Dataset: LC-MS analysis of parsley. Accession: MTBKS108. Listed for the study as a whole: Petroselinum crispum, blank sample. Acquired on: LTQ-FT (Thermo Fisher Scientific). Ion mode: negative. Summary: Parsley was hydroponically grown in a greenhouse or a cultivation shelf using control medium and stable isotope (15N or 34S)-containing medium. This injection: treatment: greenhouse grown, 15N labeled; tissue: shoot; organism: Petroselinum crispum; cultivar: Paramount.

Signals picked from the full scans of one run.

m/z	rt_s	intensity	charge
665.3051	2793	2.2e4	-
375.2040	2793	1.7e4	-
589.2497	2793	1.7e4	-
1010.3372	2793	1.5e4	-
1011.3550	2796	6.3e4	-
1157.7956	2796	5.3e4	-
1172.3029	2796	5.2e4	2
1083.3339	2796	3.6e4	-
633.2357	2796	2.9e4	-
529.2876	2796	2.4e4	-
591.2661	2799	9.5e4	1
656.1481	2799	4.0e4	-
971.3069	2799	3.3e4	-
727.1729	2799	2.8e4	-
1137.3287	2802	9.0e4	1
1005.2480	2802	8.0e4	1
929.4271	2802	6.4e4	-
703.2803	2802	4.4e4	-
605.1900	2805	9.1e4	-
549.2196	2805	9.0e4	-
897.2716	2805	4.7e4	1
655.2545	2805	4.6e4	1
325.0932	2809	1.4e5	-
1033.2810	2809	1.0e5	1
1229.2787	2809	8.1e4	-
931.4365	2809	5.7e4	-
566.3279	2809	3.3e4	-
699.3859	2809	2.4e4	-
679.3509	2809	1.4e4	-
573.2569	2809	1.3e4	-
487.1821	2812	6.7e4	-
649.1413	2812	2.7e4	-
571.1739	2812	1.9e4	-
581.3138	2812	1.5e4	-
1289.2953	2816	1.3e5	1
721.3692	2816	6.6e4	-
325.1291	2816	5.4e4	-
1023.2963	2816	1.1e4	-
575.2801	2816	1.1e4	-
963.2768	2819	1.5e5	-
1083.3510	2819	1.2e5	1
1223.2871	2819	7.4e4	2
729.2508	2819	2.1e4	-
179.0562	2819	1.7e4	-
573.1788	2819	1.5e4	-
669.3282	2819	1.2e4	-
535.3125	2819	1.2e4	-
1486.3922	2822	5.8e4	-
921.2505	2822	2.7e4	-
727.1676	2822	2.0e4	-
1484.3825	2825	1.3e5	2
565.3226	2825	1.2e5	-
841.4064	2825	1.1e5	1
656.1478	2825	6.4e4	-
657.1453	2825	5.9e4	-
629.1280	2825	4.8e4	-
1469.8936	2825	4.7e4	-
519.3179	2825	3.9e4	1
507.2813	2825	3.6e4	-
1172.8000	2825	3.2e4	-
551.2690	2825	2.5e4	-
768.3654	2825	1.8e4	-
371.1715	2828	7.6e4	-
415.1615	2828	5.9e4	-
691.1237	2828	2.7e4	-
609.3152	2828	1.5e4	-
623.2544	2831	7.2e4	1
621.2376	2831	6.0e4	-
567.3385	2831	5.5e4	1
1067.3568	2831	2.8e4	-
1159.3053	2831	2.5e4	-
669.1760	2831	2.2e4	-
608.3387	2831	1.3e4	-
1073.3687	2834	1.2e5	-
1085.3652	2834	9.8e4	1
633.1837	2834	7.4e4	-
783.3661	2834	6.3e4	1
637.2467	2834	4.2e4	-
839.1502	2834	3.1e4	-
521.3369	2834	2.5e4	-
475.2193	2834	2.1e4	-
417.2137	2838	1.2e5	-
835.3588	2838	9.3e4	1
547.2786	2838	8.7e4	-
927.4131	2838	6.5e4	-
1127.2523	2838	4.2e4	-
447.0935	2838	3.8e4	-
698.3684	2838	3.5e4	-
907.3816	2838	3.0e4	-
909.3985	2838	3.0e4	-
429.2130	2838	2.9e4	-
624.1633	2838	2.7e4	-
489.1042	2842	1.1e5	-
533.0942	2842	1.1e5	-
855.3860	2842	8.1e4	1
837.3749	2842	6.2e4	1
801.4141	2842	5.5e4	-
781.1863	2842	4.1e4	-
791.2812	2842	3.5e4	-
251.0772	2842	3.1e4	-
473.2024	2842	3.0e4	-
191.0564	2842	2.3e4	-
501.2335	2842	1.6e4	-
503.2506	2842	1.1e4	-
1142.3653	2845	6.7e4	-
519.2085	2845	6.3e4	-
1050.2428	2845	4.1e4	-
1183.2422	2845	2.9e4	-
1124.3395	2845	2.5e4	-
221.0669	2845	2.0e4	-
463.2517	2845	1.8e4	-
1213.2851	2849	1.2e5	1
1107.3545	2849	9.1e4	-
974.7163	2849	8.3e4	-
413.2186	2849	6.5e4	-
475.1242	2849	3.8e4	-
457.2089	2849	3.6e4	-
459.2241	2849	2.7e4	-
431.1346	2849	2.5e4	-
227.0712	2849	1.6e4	-
982.3318	2849	1.5e4	-
345.1542	2849	1.0e4	-
665.2422	2852	9.7e4	1
373.1873	2852	9.6e4	1
699.3406	2852	7.3e4	-
599.2550	2852	6.2e4	-
1001.4459	2852	5.8e4	1
593.2813	2852	4.1e4	1
801.2590	2852	2.5e4	-
477.1040	2857	1.1e5	1
487.1489	2857	8.9e4	-
781.3524	2857	4.8e4	-
677.2687	2857	3.8e4	-
679.3508	2857	3.4e4	-
841.2107	2857	2.2e4	-
591.2658	2862	9.4e4	-
569.3540	2862	6.9e4	-
245.0823	2862	6.0e4	-
623.2537	2862	5.8e4	-
531.1702	2862	5.1e4	-
441.1772	2862	2.6e4	-
201.0196	2862	2.6e4	-
711.3409	2862	1.9e4	-
603.1296	2862	1.8e4	-
531.2809	2865	6.0e4	-
821.2482	2865	5.8e4	-
1041.3092	2865	4.7e4	-
575.2717	2865	4.2e4	1
377.1454	2865	2.0e4	-
647.1292	2865	2.0e4	-
669.3372	2865	1.8e4	-
418.1181	2865	1.4e4	-
693.3298	2865	1.3e4	-
1003.4598	2868	6.9e4	-
906.3478	2868	5.3e4	-
375.1344	2868	3.8e4	-
521.3329	2868	3.1e4	-
565.1491	2868	2.1e4	-
1025.2530	2868	1.8e4	-
563.3431	2868	1.4e4	-
529.1388	2871	6.2e4	1
551.2715	2871	5.0e4	-
661.2714	2871	5.0e4	1
995.2393	2871	3.3e4	-
783.3572	2871	2.9e4	-
853.3719	2874	8.7e4	1
549.1824	2874	6.2e4	-
671.2534	2874	5.4e4	-
979.3059	2874	5.1e4	1
845.2500	2874	3.4e4	-
695.2545	2874	2.7e4	-
329.1618	2874	2.3e4	-
445.2085	2877	8.5e4	-
669.2387	2877	7.4e4	1
479.2137	2877	5.7e4	-
887.3167	2877	5.1e4	-
369.1556	2877	5.1e4	-
829.3076	2877	4.1e4	-
427.1612	2877	3.4e4	-
473.1708	2877	3.2e4	-
413.1456	2877	2.8e4	-
696.3490	2877	1.5e4	-
679.1510	2881	1.2e5	-
559.1661	2881	8.4e4	-
927.4040	2881	7.7e4	-
373.1882	2881	6.5e4	-
191.0565	2881	1.5e4	-
784.3653	2881	1.1e4	-
721.1259	2885	1.3e5	-
681.3693	2885	1.3e5	1
519.2084	2885	1.0e5	-
1123.3303	2885	9.1e4	-
1096.3561	2885	5.2e4	-
465.1975	2885	3.9e4	-
545.1307	2887	7.5e4	-
443.1941	2887	2.5e4	-
777.2230	2890	3.5e4	-
605.0502	2890	3.1e4	-
129.8312	2890	2.6e4	-
1255.2836	2897	6.7e4	1
1298.6383	2897	3.2e4	-
648.9720	2897	2.4e4	-
649.3346	2897	1.7e4	-
649.4150	2897	1.5e4	-
259.8684	2900	3.7e4	-
648.8674	2900	1.5e4	2
649.4567	2903	1.4e4	-
1004.5085	2906	2.6e4	-
648.9063	2906	2.0e4	-
121.0328	2906	1.7e4	-
606.2664	2906	1.4e4	-
545.1297	2909	1.9e4	-
473.1671	2913	3.5e4	-
785.3417	2920	9.0e4	-
269.0457	2920	6.7e4	1
713.1401	2920	3.6e4	-
567.3369	2920	3.5e4	-
442.0015	2920	3.2e4	-
1104.9755	2920	2.9e4	-
605.0092	2920	1.8e4	-
523.1809	2923	4.5e4	-
1181.3456	2923	3.2e4	-
605.3245	2923	2.9e4	-
930.4480	2923	1.5e4	-
695.3485	2927	1.2e5	1
747.1128	2927	4.5e4	-
929.4324	2927	3.9e4	-
648.8269	2927	1.4e4	-
1381.1885	2930	3.4e4	-
809.2153	2932	4.0e4	-
573.1793	2932	2.1e4	-
417.1773	2935	1.2e5	1
415.1610	2938	1.4e5	-
181.0720	2938	5.2e4	-
1135.3464	2944	9.7e4	1
551.1976	2944	5.4e4	-
411.2032	2944	4.4e4	-
1124.3590	2944	4.2e4	-
1179.3368	2948	5.5e4	-
693.3339	2948	3.9e4	-
545.1875	2951	8.4e4	-
575.1394	2951	3.6e4	-
635.0084	2951	1.1e4	-
299.0561	2955	1.2e5	1
633.1793	2955	3.4e4	-
678.8477	2955	1.5e4	-
179.0567	2955	1.0e4	-
678.9766	2958	2.9e4	-
135.8334	2958	2.1e4	-
678.8884	2958	1.2e4	-
678.9304	2961	1.8e4	-
875.3515	2965	1.1e5	-
565.1558	2965	1.0e5	1
493.2283	2965	1.0e5	-
1125.3533	2965	9.0e4	-
1127.3747	2965	8.4e4	-
447.2238	2965	7.6e4	-
567.3384	2965	5.5e4	-
1123.3412	2965	5.3e4	-
1245.3016	2965	4.3e4	-
179.0715	2968	1.1e5	-
445.2072	2968	5.5e4	-
593.1506	2972	1.1e5	1
1171.3690	2972	7.2e4	-
1244.2650	2972	1.8e4	-
723.3837	2978	1.4e5	-
565.3247	2978	6.0e4	-
989.2184	2978	4.6e4	-
531.2085	2978	3.1e4	-
577.2130	2982	9.8e4	-
679.2613	2982	9.1e4	-
1299.2846	2982	9.0e4	1
1032.7203	2982	8.8e4	-
765.3506	2982	5.5e4	-
1358.2895	2982	5.0e4	-
533.2233	2982	4.4e4	-
1020.3415	2982	2.6e4	-
1075.2165	2987	1.3e5	2
1017.2174	2987	7.3e4	2
511.2411	2987	2.9e4	-
735.3525	2987	1.8e4	-
1444.2961	2991	9.2e4	-
833.1155	2991	5.0e4	-
661.2740	2991	4.9e4	-
1386.8021	2991	3.8e4	2
147.0319	2991	2.3e4	-
735.4379	2991	2.1e4	-
649.3033	2991	2.0e4	-
734.8386	2991	1.6e4	-
421.2080	2995	1.2e5	-
1302.3764	2995	3.9e4	-
757.1268	2995	3.6e4	-
609.1514	2995	1.2e4	-
413.2185	2999	1.4e5	-
993.2864	2999	1.0e5	1
729.0980	2999	8.8e4	1
699.1672	2999	6.0e4	-
1399.3450	2999	5.0e4	-
839.3831	2999	3.5e4	-
545.1304	2999	3.3e4	-
1161.2882	2999	2.2e4	-
653.2387	2999	1.5e4	-
577.2944	2999	1.1e4	-
563.1410	3003	5.9e4	-
1019.3395	3003	5.1e4	-
453.1044	3003	4.9e4	-
768.4151	3003	4.6e4	-
593.2810	3007	6.6e4	-
689.1734	3007	6.5e4	-
777.2260	3007	5.6e4	-
607.3333	3007	5.6e4	1
563.3439	3007	2.6e4	-
445.2087	3012	6.5e4	-
1127.3826	3012	5.0e4	1
591.1717	3012	4.5e4	-
941.4560	3012	3.9e4	-
689.3012	3012	3.3e4	-
1095.3498	3012	2.8e4	-
191.0563	3012	2.3e4	-
533.0942	3012	1.9e4	-
781.3557	3012	1.4e4	-
915.4417	3015	1.2e5	1
565.3237	3015	7.1e4	1
519.3171	3015	4.9e4	-
1093.3386	3015	4.6e4	-
489.1029	3015	2.5e4	-
607.1605	3019	1.1e5	1
443.1925	3019	1.1e5	1
511.2169	3019	3.5e4	-
827.4211	3019	2.4e4	-
605.3208	3019	1.5e4	-
633.1827	3022	9.8e4	1
951.1963	3022	4.0e4	-
551.1418	3022	3.5e4	-
655.1816	3022	1.5e4	-
647.2898	3022	1.2e4	-
965.3317	3025	1.2e5	-
703.2825	3025	7.6e4	-
753.3866	3025	7.2e4	1
961.2987	3025	6.8e4	1
613.2502	3025	3.1e4	-
575.2720	3025	3.1e4	-
999.2851	3029	7.8e4	-
811.4392	3029	4.3e4	-
1010.3262	3029	3.8e4	-
510.2261	3029	1.9e4	-
533.2317	3029	1.1e4	-
1071.3242	3032	1.2e5	1
481.1719	3032	9.4e4	1
421.2079	3032	8.3e4	-
373.1874	3032	6.8e4	-
565.2143	3032	5.8e4	-
1101.7329	3032	4.2e4	-
842.1741	3032	3.8e4	2
417.1767	3032	2.5e4	-
521.2257	3032	1.9e4	-
1144.2264	3034	1.0e5	2
1403.2763	3034	8.7e4	2
1360.2727	3034	8.6e4	1
699.1819	3034	5.6e4	-
885.6719	3034	4.1e4	-
1035.7005	3034	3.9e4	1
1210.2562	3034	3.3e4	2
1035.5294	3034	2.7e4	-
419.1925	3034	2.2e4	-
1034.7036	3034	1.9e4	-
431.0985	3034	1.7e4	-
1208.2802	3034	1.2e4	-
553.0771	3034	1.2e4	-
615.0732	3037	3.0e4	-
697.1583	3037	2.8e4	-
1253.7482	3037	2.7e4	-
1093.2395	3039	8.9e4	-
953.3304	3039	5.3e4	-
963.3097	3039	4.4e4	1
617.1507	3039	3.3e4	-
1170.2305	3039	3.1e4	-
1081.2216	3039	2.2e4	-
459.2240	3039	1.5e4	-
521.3317	3039	1.0e4	-
531.1507	3043	4.7e4	-
413.2184	3043	3.4e4	-
435.2243	3043	2.9e4	-
617.0282	3043	1.5e4	-
611.2559	3047	1.3e5	1
515.1778	3047	1.2e5	-
667.3176	3047	3.0e4	-
509.2264	3051	1.3e5	1
705.2029	3051	6.4e4	-
761.2309	3051	6.4e4	1
413.1458	3051	5.1e4	-
1098.3836	3051	3.8e4	-
973.2193	3051	3.0e4	-
719.1817	3051	2.5e4	-
567.3386	3051	1.9e4	-
681.1594	3051	1.8e4	-
617.2828	3051	1.4e4	-
597.1823	3055	6.0e4	1
457.1354	3055	2.7e4	-
411.1295	3055	1.9e4	-
